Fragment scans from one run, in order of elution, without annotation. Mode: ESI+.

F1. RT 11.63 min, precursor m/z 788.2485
strong (>30%): 327.2807 339.2896 591.5297 788.2520
medium (5-30%): 88.1128 311.2578 325.2662 327.2958 341.3047 401.3680 412.3593 591.5552 665.5853 665.5998 665.6248 693.6418 703.6098 703.6439 720.6226 724.6153 729.6497 729.6714
weak (<5%): 384.3214 503.1175

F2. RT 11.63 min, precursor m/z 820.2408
strong (>30%): 80.0514 667.6187
medium (5-30%): 173.0846 283.0140 384.3325 386.3427 401.3537 667.5915 685.6284 701.3162 735.6202
weak (<5%): 89.0612

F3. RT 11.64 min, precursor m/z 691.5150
strong (>30%): 151.0611 691.5120
medium (5-30%): 304.2951

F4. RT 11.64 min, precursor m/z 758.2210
strong (>30%): 281.0504 503.1057 758.2209
medium (5-30%): 147.0651 207.0328 221.0843 341.0174 355.0687 415.0369 429.0883
weak (<5%): 73.0471 266.9986 295.0996 299.0648 326.9675 667.6214

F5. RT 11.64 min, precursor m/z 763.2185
strong (>30%): 281.0549 763.2294
medium (5-30%): 147.0690 211.1477 221.0903 282.0508 283.0470 284.0469 285.0477 328.9791 341.0322 342.0123 342.0450 343.0259 344.0305 345.0124 357.0661 386.3383 401.0028 403.3681 415.0366 417.0287 434.0790 507.1011 566.5237 665.5944 667.5992 667.6357 668.5934 682.5629 685.6292 686.6299 704.6281 746.3334 746.3672
weak (<5%): 618.5422

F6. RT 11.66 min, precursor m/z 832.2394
strong (>30%): 355.0699
medium (5-30%): 281.0560 429.0993 503.0995 665.5840

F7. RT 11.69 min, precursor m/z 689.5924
strong (>30%): 689.6006
medium (5-30%): 389.3563 672.6044
weak (<5%): 671.5993 672.6465

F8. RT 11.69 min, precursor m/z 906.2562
strong (>30%): 723.5847 906.2516
medium (5-30%): 341.0179 355.0778 582.5845 689.5863 724.6215 889.6267

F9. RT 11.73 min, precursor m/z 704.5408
strong (>30%): 668.6152 669.6125
medium (5-30%): 384.3280 385.3290 386.3348 387.3453 388.3438 402.3539 403.3579 404.3627 405.3744 575.4985 666.6119 668.5868 686.6166 687.6324 704.5469
weak (<5%): 401.3558 619.5390 686.5940 702.4144

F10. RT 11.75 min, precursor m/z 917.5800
strong (>30%): 551.2606 917.5686
medium (5-30%): 552.2872 639.2689 639.2914 723.5891 830.5590
weak (<5%): 381.3867 552.2691 607.2458 639.3359 650.5677 829.5477 830.5427 830.5956 885.5548

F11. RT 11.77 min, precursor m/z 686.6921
strong (>30%): 358.3087 386.3424 387.3422 641.5967 668.6178
medium (5-30%): 105.0700 375.3357 384.3259 385.3243 401.3520 402.3567 403.3682 404.3732 669.6248
weak (<5%): 641.5596 668.6675

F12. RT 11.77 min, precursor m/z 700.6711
strong (>30%): 358.3106 384.3268 386.3401 401.3477 641.5908 665.5975
medium (5-30%): 105.0706 375.3331 387.3506 403.3671 682.6105 682.6284 683.6096 700.6698
weak (<5%): 131.0844 355.2952 385.3178 401.3769 664.5978

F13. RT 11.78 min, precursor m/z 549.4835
strong (>30%): 549.4844
medium (5-30%): 420.3497
weak (<5%): 107.0513

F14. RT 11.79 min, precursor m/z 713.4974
strong (>30%): 384.3232 414.3732 466.4628 484.4676 668.6178 695.6442
medium (5-30%): 355.3114 385.3282 386.3382 387.3394 401.3490 403.3697 429.3854 431.4041 466.4897 633.5234 646.6325 650.6506 689.6044
weak (<5%): 404.3657 431.3744 668.6611

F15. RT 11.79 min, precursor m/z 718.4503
strong (>30%): 384.3260 401.3522 665.5970 701.6165
medium (5-30%): 683.6069
weak (<5%): 355.2993

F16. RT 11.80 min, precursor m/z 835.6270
strong (>30%): 195.0365 384.3290 835.6226
medium (5-30%): 116.9672 355.3027 401.3496 401.3624 575.4831 575.5288 665.6010 665.6276 701.5853 718.6088 723.5832
weak (<5%): 134.9817 355.2883

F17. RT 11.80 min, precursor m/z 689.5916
strong (>30%): 689.5947
medium (5-30%): 644.5851 663.5609
weak (<5%): 164.0937 388.3480 389.3535 403.3722 604.5486 604.5660 610.5786

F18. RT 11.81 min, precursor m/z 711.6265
strong (>30%): 648.6443 666.6609
medium (5-30%): 381.3913 382.3939 383.4023 384.3391 384.4032 403.3665 647.6304 665.6371 678.5989 711.6199
weak (<5%): 377.3311 522.5106 648.6862 665.6598 667.6072

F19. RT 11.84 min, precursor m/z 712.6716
strong (>30%): 386.3419 667.6129 712.6731
medium (5-30%): 105.0714 384.3273 401.3499 403.3692 431.3904 466.4600 467.3581 484.4670 645.6224 649.6553 667.6770 681.6458 694.6360
weak (<5%): 355.2983 401.3787

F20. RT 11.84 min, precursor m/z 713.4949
strong (>30%): 466.4612 484.4627 668.6180 695.6417
medium (5-30%): 105.0694 340.3244 384.3239 385.3232 386.3298 386.3470 387.3437 401.3503 403.3637 414.3704 431.4010 484.4915 650.6600 668.5899 682.6635
weak (<5%): 387.3684

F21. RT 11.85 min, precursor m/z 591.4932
strong (>30%): 574.2782 591.4871
medium (5-30%): 304.2695 310.3073 388.3538 388.3778 574.3841 574.4010
weak (<5%): 85.1044 89.0613 133.0838 202.1196 307.3139 574.3203

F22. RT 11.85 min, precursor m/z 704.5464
strong (>30%): 704.5465
medium (5-30%): 164.0930 668.6115 669.6202
weak (<5%): 135.1140 356.3010 384.3335 385.3300 386.3309 387.3391 388.3507 401.3603 402.3462 403.3603 404.3717 641.5823 659.6061 666.6010 686.6295 687.6406 702.4019

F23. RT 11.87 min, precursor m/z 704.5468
strong (>30%): 704.5449
medium (5-30%): 164.0932 668.6027 669.6142
weak (<5%): 384.3251 385.3268 386.3353 387.3392 388.3504 402.3539 403.3613 404.3703 641.5850 686.6226 687.6308

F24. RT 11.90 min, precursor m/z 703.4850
strong (>30%): 385.3257 386.3365 667.6023 668.6152 686.6245
medium (5-30%): 384.3261 387.3437 401.3514 402.3549 403.3612 404.3725 640.5699 685.6142
weak (<5%): 703.4883

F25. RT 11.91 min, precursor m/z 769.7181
strong (>30%): 384.3290 470.4360 703.6283 751.6997
medium (5-30%): 102.1294 105.0696 385.3306 386.3272 386.3547 387.3560 401.3508 487.4536 665.6049 667.5741 668.6055 670.6325 710.6939 769.7224
weak (<5%): 122.0961 409.3976 703.6891 752.6271

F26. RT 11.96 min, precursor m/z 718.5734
strong (>30%): 384.3256 401.3525 665.5963 701.6177
medium (5-30%): 683.6059 718.5628
weak (<5%): 355.3004

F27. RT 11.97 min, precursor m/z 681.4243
strong (>30%): 381.3842 645.6281
medium (5-30%): 364.3581 663.6390
weak (<5%): 100.1128 681.4203

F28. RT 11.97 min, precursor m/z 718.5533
strong (>30%): 384.3255 401.3517 665.5956 701.6177
medium (5-30%): 683.6033 718.5598
weak (<5%): 355.2993

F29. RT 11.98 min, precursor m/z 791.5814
strong (>30%): 723.5999
medium (5-30%): 327.2937 342.2969 355.3092 367.2954 384.3210 401.3541 593.5355 594.5587 665.5684 666.5687 666.6112 702.6232 774.4192
weak (<5%): 385.3326 665.6047 665.6196 684.6176 706.6033

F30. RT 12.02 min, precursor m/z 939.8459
strong (>30%): 639.5814 939.8361
medium (5-30%): 358.3074 375.3377 384.3247 401.3532 921.8158 921.8560

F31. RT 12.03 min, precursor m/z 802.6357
strong (>30%): 102.1279 384.3212 605.5226 605.5525 665.6006 667.6015 701.5986 702.6052
medium (5-30%): 313.2820 355.3228 367.3119 367.3277 385.3201 386.3383 401.3466 401.3664 402.3532 605.5892 623.5587 639.5732 666.5758 703.5750 703.6293 802.6317
weak (<5%): 403.3511

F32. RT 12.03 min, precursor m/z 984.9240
strong (>30%): 639.5783 665.5859 666.6006 939.8524 966.8620 967.8779
medium (5-30%): 358.3123 384.3268 385.3303 401.3526 402.3542 667.6155 684.6198 921.8177 948.8433 949.8528
weak (<5%): 375.3401

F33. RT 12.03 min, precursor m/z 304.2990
strong (>30%): 91.0540 212.2345
medium (5-30%): 58.0680 65.0412 94.0638
weak (<5%): 212.2524

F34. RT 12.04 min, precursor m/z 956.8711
strong (>30%): 639.5825 939.8423
medium (5-30%): 358.3165 375.3323 401.3501 563.2524 591.2436 591.2707 623.3193 901.5685 921.8121 921.8559 939.7862 939.9131
weak (<5%): 531.2261 622.2994

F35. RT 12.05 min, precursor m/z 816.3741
strong (>30%): 816.3716
medium (5-30%): 133.0631 159.0826 163.0744 539.5206 590.4943 622.6465 665.6182 701.6249
weak (<5%): 107.0463 114.1290 145.0642 175.0741 233.0953 325.1507 731.5582

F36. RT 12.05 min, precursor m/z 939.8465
strong (>30%): 639.5833 939.8400
medium (5-30%): 358.3127 375.3351 384.3261 401.3505 921.8447

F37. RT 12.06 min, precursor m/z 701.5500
strong (>30%): 384.3267 401.3532 665.5963
medium (5-30%): 355.2993 683.6093

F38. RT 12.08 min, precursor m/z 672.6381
strong (>30%): 372.3311 386.3605 403.3741 655.6205
medium (5-30%): 105.0694 320.3225 338.3413 358.3069 386.3398 389.3506 400.3592 427.2026 558.5621 576.5284 576.5607 594.5690 672.6389
weak (<5%): 159.0793 163.0701 256.2591

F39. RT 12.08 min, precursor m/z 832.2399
strong (>30%): 355.0719 832.2352
medium (5-30%): 221.0846 267.0023 281.0507 341.0170 415.0313 429.0870
weak (<5%): 207.0330 369.1288 489.0494 503.1010 503.1230 577.1359

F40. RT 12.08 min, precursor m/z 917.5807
strong (>30%): 639.2925 917.5927
medium (5-30%): 579.2735 639.2517 885.5262 885.5433
weak (<5%): 503.2342 552.2742 565.2332 606.2479 606.2653 885.5846

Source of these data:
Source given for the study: unidentified soil organisms
Mass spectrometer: TripleTOF 5600
Method: positive mode, TripleTOF 5600
Material: soil
Data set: Nitrogen deposition soil samples
MassIVE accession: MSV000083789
